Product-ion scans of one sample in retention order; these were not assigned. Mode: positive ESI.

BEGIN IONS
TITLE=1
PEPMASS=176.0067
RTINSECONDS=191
97.995 60
99.989 6
100.938 4
101.006 5
106.999 76
107.997 15
108.995 5
116.005 100
117.004 18
117.997 3
125.010 8
126.005 3
136.887 4
137.000 74
137.995 7
138.996 6
140.006 4
146.006 78
147.006 8
148.003 4
END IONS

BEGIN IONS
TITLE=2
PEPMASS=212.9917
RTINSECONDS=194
89.976 5
97.995 21
98.989 4
106.999 26
107.993 5
116.004 49
125.008 4
131.019 3
137.000 68
146.007 100
176.007 25
END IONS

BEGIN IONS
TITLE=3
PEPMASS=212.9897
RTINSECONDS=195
97.994 16
106.999 39
108.996 3
116.005 52
117.004 6
125.011 6
136.999 96
137.995 7
146.006 100
176.007 36
END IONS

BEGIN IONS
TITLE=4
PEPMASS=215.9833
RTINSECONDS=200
89.981 5
97.994 18
98.992 8
106.999 42
107.994 7
116.005 62
117.002 6
118.000 5
118.997 4
125.013 12
126.010 4
137.000 100
137.081 3
137.999 12
138.999 3
140.010 5
146.006 94
147.007 27
148.001 4
155.008 4
176.005 23
177.005 6
178.008 4
END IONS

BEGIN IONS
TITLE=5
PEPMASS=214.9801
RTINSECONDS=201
97.995 24
98.987 4
99.987 4
106.999 30
107.998 6
108.996 3
116.004 42
116.999 5
125.008 13
137.000 95
137.998 16
138.999 6
146.007 100
147.006 16
147.999 3
155.016 3
176.007 30
177.006 8
178.006 3
END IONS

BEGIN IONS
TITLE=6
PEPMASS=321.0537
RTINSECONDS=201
134.978 8
148.963 6
162.971 100
163.971 7
164.965 16
166.962 5
171.977 5
172.079 5
178.999 4
180.984 29
181.996 12
184.992 4
198.993 8
240.986 50
241.030 4
241.982 11
242.977 12
243.090 15
243.984 4
END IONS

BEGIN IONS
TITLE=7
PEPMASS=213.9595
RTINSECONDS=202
90.982 3
97.994 14
98.991 4
99.989 3
106.999 28
107.996 5
108.997 3
116.005 42
125.010 8
137.000 72
137.999 10
146.006 100
147.003 9
176.007 22
177.004 4
END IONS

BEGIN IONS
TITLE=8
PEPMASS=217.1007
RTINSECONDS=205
90.987 3
91.983 6
97.995 35
98.992 9
99.990 6
102.954 4
106.999 44
108.000 12
108.994 7
116.004 55
117.003 11
117.993 3
136.999 100
137.999 15
138.995 7
140.009 10
140.998 5
143.035 4
146.006 93
147.006 27
148.003 9
155.013 9
159.005 3
176.009 38
177.001 14
178.001 3
217.102 9
END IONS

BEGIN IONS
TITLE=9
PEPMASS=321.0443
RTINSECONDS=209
107.090 8
118.982 8
134.975 14
147.955 6
162.972 100
163.975 8
164.963 13
166.970 13
180.983 28
181.987 15
184.000 9
184.999 5
200.064 5
240.987 46
241.982 6
242.965 5
242.982 5
243.082 15
244.082 9
244.975 5
259.003 8
279.084 5
END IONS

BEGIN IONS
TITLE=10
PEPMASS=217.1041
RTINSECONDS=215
97.994 24
98.990 6
99.990 14
106.998 27
107.989 3
108.990 10
116.006 55
117.002 9
117.999 4
119.993 4
125.006 10
126.002 3
137.000 89
138.000 23
138.999 11
140.014 12
140.985 6
141.002 4
146.006 100
147.007 40
148.000 16
153.920 5
158.954 8
168.950 3
176.007 32
177.004 12
177.998 6
217.105 6
END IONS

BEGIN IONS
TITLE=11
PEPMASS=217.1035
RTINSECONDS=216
90.978 8
97.994 33
98.983 4
99.989 13
106.999 33
107.995 8
108.992 9
109.997 4
116.005 74
117.003 22
118.003 7
125.011 7
126.012 4
136.899 7
136.999 100
137.997 22
138.996 18
140.007 5
146.005 72
147.006 23
148.001 4
176.004 29
177.007 9
217.100 6
END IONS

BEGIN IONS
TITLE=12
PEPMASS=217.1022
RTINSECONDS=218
90.983 8
97.995 58
98.981 5
99.002 6
99.992 5
102.003 6
106.999 43
108.001 8
108.998 8
116.005 61
117.003 14
125.012 13
134.980 6
137.000 100
137.998 39
139.000 8
140.008 9
141.008 8
146.006 90
147.003 25
148.003 12
149.009 7
159.006 8
168.947 7
176.008 28
176.989 7
177.011 28
217.101 10
END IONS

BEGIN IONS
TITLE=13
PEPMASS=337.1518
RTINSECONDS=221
101.951 52
116.005 23
136.997 14
138.002 14
146.005 24
147.003 10
152.944 11
169.969 22
170.955 12
171.973 17
176.005 12
178.907 21
179.964 100
180.917 11
181.958 9
197.914 10
197.970 57
198.963 11
229.001 19
239.000 12
251.074 9
251.158 10
257.975 53
258.999 35
259.996 12
260.976 10
271.015 10
275.981 13
END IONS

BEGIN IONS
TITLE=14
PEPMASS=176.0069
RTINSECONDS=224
97.996 53
98.991 6
99.989 5
107.000 74
107.995 9
108.994 7
116.006 100
117.002 18
118.007 5
125.011 12
137.000 53
138.000 11
146.006 70
147.004 9
147.996 4
END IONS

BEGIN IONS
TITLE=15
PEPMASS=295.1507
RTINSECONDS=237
105.063 11
120.051 5
123.084 6
134.980 12
137.099 8
151.107 5
154.981 9
156.972 9
161.057 5
167.068 9
168.947 7
176.987 5
188.075 9
191.140 6
193.068 9
194.070 9
194.098 10
200.966 8
212.085 6
216.974 8
217.102 7
217.121 13
218.972 10
236.988 15
263.131 9
277.124 6
277.146 10
295.150 100
END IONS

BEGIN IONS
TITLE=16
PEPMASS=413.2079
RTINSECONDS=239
171.102 5
205.079 5
242.070 5
257.949 13
269.103 5
275.064 6
275.992 12
283.145 8
287.128 5
310.024 5
317.198 5
327.127 5
335.987 5
336.098 5
369.151 6
383.199 8
413.210 100
END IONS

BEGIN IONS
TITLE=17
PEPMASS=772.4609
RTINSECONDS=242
153.128 11
155.030 7
169.037 13
179.033 11
179.073 10
181.053 7
181.121 6
193.041 6
195.033 11
205.086 16
211.063 7
221.079 15
233.106 10
234.117 7
247.106 10
265.139 7
271.119 9
289.126 14
307.154 100
308.143 22
309.168 11
337.244 7
369.196 15
379.251 6
430.283 6
466.312 9
467.348 6
468.306 9
END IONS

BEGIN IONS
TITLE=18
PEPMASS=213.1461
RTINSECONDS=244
97.995 30
106.999 36
107.994 6
116.004 53
117.008 8
125.010 10
126.010 4
136.999 79
137.029 6
137.075 5
137.137 5
138.001 21
146.006 100
147.002 5
176.006 39
177.008 9
195.139 5
END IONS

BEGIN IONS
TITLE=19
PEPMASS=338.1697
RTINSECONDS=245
101.949 9
130.999 9
134.977 9
153.000 16
171.044 10
173.042 9
173.995 16
175.008 8
179.963 38
181.958 9
188.004 10
197.976 27
199.963 10
212.061 16
221.062 18
229.079 9
237.010 9
243.068 9
250.989 9
251.064 100
252.063 31
257.973 25
258.953 15
258.973 14
260.070 69
275.989 9
290.076 27
319.121 12
END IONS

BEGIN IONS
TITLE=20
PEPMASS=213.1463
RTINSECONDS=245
90.984 4
97.997 20
107.000 33
108.998 6
115.971 7
116.004 57
116.998 8
125.010 10
135.121 7
137.001 62
137.988 9
138.008 4
141.144 5
146.006 100
147.010 7
148.031 3
176.008 34
END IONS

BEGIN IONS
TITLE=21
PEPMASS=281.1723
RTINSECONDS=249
93.072 5
101.023 5
109.104 4
119.045 8
119.083 6
131.075 4
133.055 6
137.063 5
147.043 4
147.078 5
154.061 6
155.076 11
160.051 4
160.086 5
161.058 7
166.015 5
167.057 7
175.067 5
179.074 8
193.083 10
194.085 7
194.096 6
195.085 4
244.026 5
249.139 7
281.174 100
END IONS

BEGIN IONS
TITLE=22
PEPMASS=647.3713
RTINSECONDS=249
195.101 9
207.103 5
329.102 5
332.180 8
367.169 5
428.218 5
429.210 7
469.698 7
557.333 8
585.302 8
601.378 6
603.300 9
603.343 17
604.275 5
604.319 15
629.367 10
647.376 100
END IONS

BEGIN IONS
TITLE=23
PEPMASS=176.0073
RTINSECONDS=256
90.983 5
97.995 45
98.993 8
106.999 60
108.000 5
108.995 8
116.005 100
117.004 8
125.009 7
137.000 57
137.999 10
138.994 5
146.006 65
147.006 11
148.002 3
END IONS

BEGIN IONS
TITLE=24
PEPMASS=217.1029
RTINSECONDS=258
89.983 10
97.995 41
98.989 6
99.991 7
106.999 34
107.989 18
108.996 14
116.006 86
117.006 9
122.987 8
125.007 10
126.009 5
137.001 100
138.000 22
138.999 5
140.010 5
140.990 5
146.007 92
147.003 29
148.005 8
158.953 6
159.007 12
168.935 5
176.003 32
177.003 18
END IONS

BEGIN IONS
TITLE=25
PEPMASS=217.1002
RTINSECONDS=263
90.987 7
97.995 12
98.989 9
107.001 28
107.994 6
108.986 5
116.006 83
117.004 14
125.011 12
126.008 13
137.001 90
137.997 19
138.997 6
140.011 21
141.003 10
146.008 100
147.002 17
148.003 12
149.004 5
156.999 5
158.948 9
168.955 5
176.009 48
177.002 9
217.104 13
END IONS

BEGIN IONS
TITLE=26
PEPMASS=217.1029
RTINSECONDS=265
97.995 18
98.993 6
99.992 5
106.999 33
108.000 13
108.993 4
116.004 41
117.000 7
118.006 4
122.988 4
125.013 4
136.956 4
137.000 53
137.998 8
138.996 4
139.044 3
140.006 8
146.006 100
147.001 12
148.005 4
148.999 7
159.004 6
176.009 14
177.005 16
200.997 5
END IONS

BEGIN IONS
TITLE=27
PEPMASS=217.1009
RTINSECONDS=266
97.994 25
98.992 14
106.999 35
107.989 9
108.998 10
116.004 43
117.006 10
117.997 5
125.007 9
134.975 8
136.999 75
138.000 23
138.996 7
140.010 14
140.994 8
146.006 100
147.003 25
148.004 13
151.116 6
155.011 5
159.010 4
176.006 17
177.006 15
177.998 7
217.099 15
END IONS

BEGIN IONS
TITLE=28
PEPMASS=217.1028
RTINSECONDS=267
97.995 26
98.987 10
99.984 5
106.999 28
108.001 18
108.997 6
116.006 39
117.002 15
136.940 4
136.999 79
137.103 5
137.999 28
138.998 5
140.008 12
140.997 5
146.007 100
147.006 22
148.008 9
159.015 9
176.006 25
177.006 11
217.102 11
END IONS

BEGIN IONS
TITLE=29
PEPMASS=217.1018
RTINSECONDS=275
90.974 4
97.994 23
99.988 5
106.964 6
107.000 28
107.991 12
109.982 6
116.004 56
117.005 15
124.991 6
125.006 14
125.975 4
134.985 4
137.000 100
138.000 17
138.998 11
140.012 22
140.994 7
146.006 99
147.004 15
148.003 8
149.008 5
158.949 5
168.949 7
176.007 18
177.008 13
178.008 5
217.104 18
END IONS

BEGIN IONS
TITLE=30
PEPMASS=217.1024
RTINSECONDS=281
90.978 7
97.991 24
106.999 57
107.996 22
108.992 12
110.011 7
116.003 52
117.001 9
118.003 13
125.016 7
126.016 7
136.999 97
137.078 6
137.996 27
140.006 15
140.990 10
146.004 100
147.004 19
148.006 8
158.956 7
159.008 7
165.089 7
168.956 6
176.007 46
177.004 12
178.000 16
217.103 18
END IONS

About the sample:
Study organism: Fungi
Mass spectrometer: maXis
Study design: A collection of fungal isolates from varied environments profiled by LC-MS on a maXis instrument for the GNPS platform.
Method: maXis
Dataset: Fungi Collection
